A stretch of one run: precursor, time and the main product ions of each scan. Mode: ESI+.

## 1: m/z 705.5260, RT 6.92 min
390.245 = 18
365.139 = 48
291.221 = 16
253.215 = 24
227.202 = 34
224.173 = 16
175.131 = 42
173.154 = 87
117.088 = 100
115.108 = 70

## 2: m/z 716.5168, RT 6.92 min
714.551 = 50
713.559 = 85
289.234 = 22
253.216 = 20
243.177 = 23
214.153 = 50
185.137 = 35
173.153 = 100
117.083 = 28
81.025 = 29

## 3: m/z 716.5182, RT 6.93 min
714.546 = 33
713.552 = 91
243.172 = 57
231.202 = 29
214.154 = 100
185.135 = 57
173.154 = 65
117.087 = 46
115.107 = 78
81.025 = 48

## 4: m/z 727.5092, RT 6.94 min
727.507 = 100
725.553 = 42
725.026 = 13
685.451 = 4
664.453 = 5
309.269 = 4
243.179 = 3
185.133 = 3
117.088 = 3
85.060 = 3

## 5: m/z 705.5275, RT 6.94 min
365.135 = 61
253.212 = 26
233.173 = 51
227.199 = 30
175.131 = 63
173.153 = 65
137.104 = 21
117.087 = 93
115.108 = 100
115.072 = 27

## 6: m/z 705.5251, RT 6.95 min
365.136 = 16
291.217 = 14
233.174 = 47
175.130 = 77
173.151 = 55
118.091 = 13
117.088 = 100
115.107 = 73
108.083 = 16
101.092 = 25

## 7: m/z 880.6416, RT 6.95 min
349.258 = 47
291.216 = 32
262.196 = 36
233.174 = 82
195.149 = 38
175.132 = 100
159.136 = 28
157.121 = 33
137.103 = 32
117.087 = 67

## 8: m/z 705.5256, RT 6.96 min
291.217 = 14
233.175 = 23
175.131 = 74
174.154 = 18
173.151 = 61
117.087 = 100
116.110 = 14
115.109 = 68
115.073 = 13
101.092 = 17

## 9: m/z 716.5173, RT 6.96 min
713.554 = 16
272.195 = 26
243.175 = 47
233.175 = 44
214.155 = 73
185.135 = 29
173.152 = 78
117.088 = 27
115.109 = 100
81.026 = 16

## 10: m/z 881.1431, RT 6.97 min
233.175 = 100
195.147 = 22
175.131 = 80
166.127 = 27
159.139 = 26
137.104 = 25
117.088 = 50
115.072 = 39
108.083 = 22
99.077 = 42

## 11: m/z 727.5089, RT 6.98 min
727.508 = 100
725.597 = 4
725.538 = 4
725.017 = 8
664.480 = 2
609.395 = 2
301.721 = 2
272.194 = 3
243.175 = 2
173.150 = 3

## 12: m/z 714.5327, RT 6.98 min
272.197 = 39
243.176 = 64
233.175 = 37
231.194 = 43
214.152 = 85
185.133 = 62
175.131 = 39
173.151 = 100
117.088 = 79
115.109 = 68

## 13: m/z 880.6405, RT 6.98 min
291.220 = 85
262.195 = 40
233.176 = 88
204.153 = 46
175.131 = 100
166.125 = 33
157.119 = 30
137.102 = 47
117.090 = 47
108.083 = 42

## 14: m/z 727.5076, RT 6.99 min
727.508 = 100
725.523 = 8
725.027 = 7
724.588 = 3
664.460 = 4
279.232 = 3
214.151 = 2
185.134 = 3
173.152 = 4
115.110 = 2

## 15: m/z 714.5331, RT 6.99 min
272.201 = 24
243.176 = 65
231.195 = 39
214.151 = 50
185.133 = 83
175.132 = 32
173.152 = 100
117.088 = 48
115.109 = 67
81.026 = 31

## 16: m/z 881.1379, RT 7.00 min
320.242 = 28
291.215 = 58
262.193 = 29
233.175 = 87
204.154 = 43
195.147 = 30
175.131 = 100
157.120 = 30
137.104 = 33
117.090 = 67

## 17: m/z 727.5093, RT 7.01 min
727.506 = 100
725.540 = 8
725.024 = 4
724.580 = 3
553.347 = 2
272.197 = 2
243.175 = 3
185.132 = 2
173.148 = 2
115.103 = 2

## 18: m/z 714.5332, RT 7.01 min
301.219 = 22
272.197 = 29
243.176 = 41
233.171 = 24
231.195 = 27
214.155 = 52
185.133 = 30
175.133 = 33
173.153 = 100
115.109 = 58

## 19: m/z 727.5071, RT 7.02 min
727.507 = 100
725.833 = 2
725.537 = 8
725.025 = 7
608.405 = 2
272.206 = 2
214.155 = 3
173.152 = 3
91.050 = 2
81.028 = 2

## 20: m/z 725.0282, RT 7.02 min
725.032 = 67
722.536 = 27
664.457 = 40
663.455 = 100
607.405 = 42
301.224 = 28
272.201 = 25
231.194 = 36
214.155 = 26
115.110 = 32

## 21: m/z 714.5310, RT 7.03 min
272.196 = 31
243.177 = 48
231.195 = 39
214.154 = 54
185.132 = 100
175.130 = 32
173.154 = 91
117.086 = 22
115.109 = 72
81.026 = 20

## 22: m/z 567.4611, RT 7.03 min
567.460 = 100
565.569 = 6
565.480 = 3
565.371 = 3
564.599 = 4
486.395 = 3
310.309 = 7
283.289 = 2
283.256 = 3
282.270 = 3

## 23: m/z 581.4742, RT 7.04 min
581.478 = 100
579.495 = 5
557.994 = 3
499.287 = 2
412.355 = 3
411.361 = 13
341.121 = 4
263.247 = 3
245.151 = 2
129.101 = 2

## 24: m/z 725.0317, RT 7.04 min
725.030 = 38
664.451 = 54
663.461 = 100
607.389 = 24
243.179 = 38
233.175 = 24
173.153 = 31
117.087 = 22
115.109 = 22
115.071 = 18

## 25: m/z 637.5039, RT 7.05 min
637.504 = 100
635.530 = 7
618.229 = 5
473.208 = 4
311.296 = 7
257.179 = 4
252.248 = 4
224.080 = 5
175.077 = 4
152.017 = 4

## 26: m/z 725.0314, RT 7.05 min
722.563 = 34
664.453 = 64
663.452 = 100
608.398 = 36
607.392 = 40
552.319 = 29
551.326 = 61
214.153 = 58
173.150 = 42
115.109 = 44

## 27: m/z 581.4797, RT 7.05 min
581.475 = 100
579.492 = 8
579.345 = 7
563.529 = 5
562.516 = 25
544.510 = 7
280.265 = 5
263.252 = 7
262.254 = 26
151.156 = 4

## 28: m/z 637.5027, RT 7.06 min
637.502 = 100
635.522 = 14
635.490 = 18
537.127 = 7
377.314 = 7
327.306 = 8
311.288 = 8
283.267 = 17
217.097 = 7
123.040 = 8

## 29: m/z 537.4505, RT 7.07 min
537.453 = 100
519.571 = 10
472.815 = 10
471.799 = 10
334.763 = 9
300.306 = 13
299.304 = 23
282.276 = 18
211.205 = 10
157.052 = 10

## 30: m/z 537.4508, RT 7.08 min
537.455 = 100
535.327 = 9
513.019 = 10
489.816 = 10
471.797 = 9
301.308 = 9
299.318 = 8
283.288 = 19
282.279 = 31
111.080 = 10

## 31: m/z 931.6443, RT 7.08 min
931.649 = 100
929.664 = 11
447.312 = 10
445.249 = 13
393.971 = 14
287.184 = 11
255.237 = 13
215.142 = 16
185.117 = 9
99.078 = 15

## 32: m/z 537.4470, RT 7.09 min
537.452 = 100
535.365 = 7
489.807 = 15
450.164 = 4
299.307 = 12
282.280 = 8
255.253 = 5
212.994 = 4
174.157 = 4
137.119 = 4

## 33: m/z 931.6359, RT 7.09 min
929.661 = 100
929.218 = 51
929.160 = 48
764.531 = 51
680.487 = 58
612.320 = 46
609.548 = 54
365.212 = 49
145.058 = 55
99.075 = 60

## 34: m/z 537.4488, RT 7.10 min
537.449 = 100
535.461 = 4
535.305 = 7
489.806 = 8
453.699 = 4
408.792 = 4
300.291 = 7
299.315 = 4
282.279 = 8
281.292 = 5

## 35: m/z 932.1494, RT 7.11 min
932.143 = 100
930.640 = 33
930.175 = 10
929.678 = 11
929.158 = 17
621.426 = 10
365.197 = 6
333.170 = 6
291.213 = 7
244.163 = 8

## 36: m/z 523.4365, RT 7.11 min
523.434 = 100
521.456 = 10
521.298 = 6
510.371 = 4
365.143 = 5
185.052 = 4
181.122 = 4
166.158 = 5
155.071 = 4
125.094 = 4

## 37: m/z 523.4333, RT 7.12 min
523.435 = 100
521.350 = 5
491.319 = 3
489.835 = 3
467.757 = 4
316.120 = 4
207.012 = 3
177.055 = 3
123.078 = 3
81.065 = 3

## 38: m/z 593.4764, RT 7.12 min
593.477 = 100
591.566 = 6
591.507 = 5
573.120 = 5
433.288 = 5
327.340 = 5
299.276 = 5
253.215 = 6
251.042 = 5
239.096 = 8

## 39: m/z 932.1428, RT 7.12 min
932.142 = 100
929.688 = 21
929.629 = 16
929.163 = 21
854.731 = 7
795.516 = 9
621.440 = 6
447.295 = 11
302.209 = 6
147.044 = 6

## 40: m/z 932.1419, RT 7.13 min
932.143 = 100
930.622 = 4
930.189 = 8
929.666 = 13
929.178 = 12
928.716 = 4
866.168 = 3
679.446 = 3
272.186 = 4
258.150 = 3

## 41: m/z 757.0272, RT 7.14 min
757.030 = 100
755.055 = 8
754.562 = 12
754.053 = 20
753.618 = 10
737.492 = 7
505.327 = 12
399.312 = 6
210.062 = 6
117.090 = 6

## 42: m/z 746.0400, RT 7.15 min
272.700 = 27
243.174 = 44
233.176 = 34
214.157 = 42
175.132 = 80
173.151 = 100
137.103 = 37
117.087 = 94
116.112 = 24
115.109 = 64

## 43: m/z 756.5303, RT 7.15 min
756.528 = 100
754.551 = 8
754.095 = 8
754.049 = 8
753.611 = 6
262.251 = 7
231.195 = 5
214.154 = 8
173.154 = 8
117.087 = 5

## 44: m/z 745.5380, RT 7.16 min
272.197 = 52
243.177 = 99
233.175 = 25
231.194 = 40
214.155 = 73
185.133 = 74
175.133 = 34
173.153 = 100
117.088 = 49
115.109 = 36

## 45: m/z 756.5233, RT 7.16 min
756.529 = 100
754.549 = 8
754.055 = 11
736.609 = 3
539.192 = 3
427.307 = 3
340.119 = 2
173.152 = 8
157.120 = 3
115.111 = 3

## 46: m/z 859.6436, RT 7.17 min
859.648 = 100
855.627 = 3
787.540 = 3
469.335 = 3
462.260 = 4
431.285 = 3
259.179 = 3
255.228 = 3
252.145 = 3
156.073 = 2

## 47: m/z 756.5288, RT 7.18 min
756.527 = 100
754.552 = 13
754.050 = 16
753.613 = 2
301.219 = 3
262.251 = 2
243.176 = 6
214.153 = 3
185.133 = 4
173.153 = 5

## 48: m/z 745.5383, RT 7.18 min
272.189 = 20
243.179 = 20
233.173 = 19
231.196 = 43
214.153 = 55
185.130 = 33
175.129 = 19
173.151 = 100
115.109 = 56
115.073 = 23

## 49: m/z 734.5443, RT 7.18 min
349.234 = 18
233.178 = 48
175.131 = 100
174.153 = 39
173.151 = 61
135.101 = 19
117.089 = 86
115.110 = 56
115.073 = 20
99.076 = 25

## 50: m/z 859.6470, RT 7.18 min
859.647 = 100
857.622 = 4
856.679 = 7
617.062 = 4
326.964 = 5
291.216 = 6
255.234 = 4
203.138 = 5
179.098 = 4
81.065 = 4

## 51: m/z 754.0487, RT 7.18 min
754.052 = 100
574.562 = 26
305.877 = 37
289.234 = 28
272.699 = 31
272.198 = 25
262.251 = 34
214.152 = 33
117.087 = 24
81.025 = 28

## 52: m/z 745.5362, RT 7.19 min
301.217 = 40
272.197 = 46
243.173 = 44
214.155 = 74
185.133 = 35
175.132 = 24
173.153 = 100
117.088 = 38
115.110 = 55
81.026 = 30

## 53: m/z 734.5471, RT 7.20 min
349.253 = 15
292.227 = 19
233.176 = 32
231.195 = 20
203.167 = 16
175.132 = 83
174.146 = 31
173.152 = 67
117.087 = 100
115.109 = 60

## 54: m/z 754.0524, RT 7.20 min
754.045 = 100
751.589 = 46
543.515 = 25
330.240 = 54
214.156 = 28
174.154 = 26
173.155 = 87
166.126 = 27
115.108 = 39
99.078 = 24

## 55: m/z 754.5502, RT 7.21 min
754.559 = 100
751.607 = 18
496.337 = 22
330.234 = 20
243.173 = 29
231.196 = 25
214.156 = 23
173.155 = 55
159.136 = 17
157.101 = 18

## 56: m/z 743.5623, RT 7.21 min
272.198 = 47
243.179 = 49
233.175 = 33
231.196 = 39
214.154 = 87
185.133 = 84
175.131 = 32
173.152 = 100
115.107 = 63
81.026 = 36

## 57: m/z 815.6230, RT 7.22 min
815.621 = 100
813.615 = 3
813.051 = 2
812.654 = 3
811.654 = 3
654.610 = 11
636.591 = 5
337.105 = 3
257.231 = 3
256.232 = 4

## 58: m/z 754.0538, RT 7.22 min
754.048 = 100
347.278 = 17
282.998 = 13
214.157 = 31
175.132 = 19
174.160 = 17
173.152 = 33
173.123 = 14
117.089 = 14
115.111 = 23

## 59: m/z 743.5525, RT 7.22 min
301.219 = 35
272.199 = 35
243.177 = 83
214.155 = 100
185.135 = 53
175.131 = 26
173.152 = 80
117.088 = 41
115.108 = 46
81.027 = 30

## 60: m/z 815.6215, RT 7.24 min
815.623 = 100
796.992 = 5
770.688 = 4
664.958 = 4
656.600 = 7
655.597 = 8
654.599 = 18
636.600 = 9
312.237 = 4
178.974 = 6

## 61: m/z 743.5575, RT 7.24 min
301.217 = 29
272.196 = 25
243.178 = 31
233.170 = 21
214.153 = 62
185.133 = 35
173.152 = 100
117.090 = 34
115.108 = 68
81.025 = 25

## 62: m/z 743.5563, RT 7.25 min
243.179 = 73
233.173 = 31
231.197 = 43
214.154 = 57
185.134 = 75
175.132 = 37
173.153 = 100
117.089 = 26
115.109 = 50
81.025 = 46

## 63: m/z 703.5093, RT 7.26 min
365.138 = 35
349.266 = 20
233.173 = 17
195.147 = 26
176.133 = 18
175.129 = 55
159.135 = 25
117.089 = 100
115.073 = 21
108.081 = 22

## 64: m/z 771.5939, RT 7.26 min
771.597 = 100
769.678 = 20
769.622 = 13
330.237 = 3
289.230 = 4
273.199 = 3
255.228 = 4
186.125 = 3
185.131 = 4
173.156 = 8

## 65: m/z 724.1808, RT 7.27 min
722.614 = 37
664.450 = 72
663.462 = 100
607.388 = 82
552.340 = 39
551.335 = 83
496.269 = 66
328.177 = 36
255.228 = 43
137.104 = 46

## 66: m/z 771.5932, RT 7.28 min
771.596 = 100
769.743 = 2
769.672 = 11
769.616 = 8
768.640 = 4
767.649 = 3
255.229 = 2
197.012 = 2
173.152 = 3
108.083 = 2

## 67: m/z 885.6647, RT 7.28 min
885.661 = 100
883.693 = 15
882.616 = 12
881.703 = 14
740.997 = 9
449.214 = 8
285.047 = 9
281.241 = 11
234.159 = 8
99.075 = 10

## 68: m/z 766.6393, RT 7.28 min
766.640 = 100
764.825 = 28
764.515 = 45
764.191 = 29
256.233 = 28
255.224 = 87
233.174 = 32
227.200 = 48
175.134 = 55
115.104 = 25

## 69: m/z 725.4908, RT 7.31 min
725.497 = 100
665.463 = 11
664.455 = 36
663.454 = 43
607.405 = 13
551.331 = 11
495.275 = 13
247.841 = 12
206.141 = 11
108.083 = 13

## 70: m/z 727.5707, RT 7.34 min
727.567 = 100
725.831 = 45
725.599 = 5
725.496 = 33
724.494 = 3
685.428 = 4
496.276 = 3
325.219 = 3
239.123 = 3
215.148 = 5

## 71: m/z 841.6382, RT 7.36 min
841.635 = 100
839.647 = 7
837.612 = 4
837.535 = 4
435.318 = 5
375.171 = 4
343.690 = 4
282.247 = 5
200.797 = 4
186.121 = 6

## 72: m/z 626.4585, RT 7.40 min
624.035 = 33
623.030 = 100
622.031 = 6
541.008 = 10
476.990 = 4
117.087 = 7

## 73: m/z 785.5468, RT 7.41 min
785.554 = 100
783.858 = 9
783.649 = 11
783.596 = 10
783.540 = 11
783.069 = 9
725.832 = 13
496.343 = 9
194.996 = 8
113.051 = 7

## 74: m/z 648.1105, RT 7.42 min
648.105 = 100
587.560 = 9
554.377 = 9
338.112 = 31
337.104 = 72
325.882 = 10
195.811 = 9
175.093 = 8
169.054 = 8
121.009 = 7

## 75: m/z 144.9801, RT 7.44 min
144.980 = 40
131.959 = 20
123.961 = 5
121.963 = 100

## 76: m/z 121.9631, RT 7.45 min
121.962 = 100
113.964 = 13

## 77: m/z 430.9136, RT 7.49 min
364.932 = 5
362.967 = 5
312.298 = 13
311.293 = 78
310.945 = 4
227.960 = 5
226.951 = 100
158.963 = 23
90.971 = 28

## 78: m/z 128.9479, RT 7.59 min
128.948 = 100
118.938 = 9
117.957 = 8
110.960 = 8
106.939 = 6
98.968 = 7
97.003 = 4
90.944 = 10
88.965 = 4
86.950 = 7

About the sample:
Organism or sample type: Homo sapiens
Instrument: maXis
This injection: material: skin; clinical group: healthy
Dataset: DrugMetabolism
Repository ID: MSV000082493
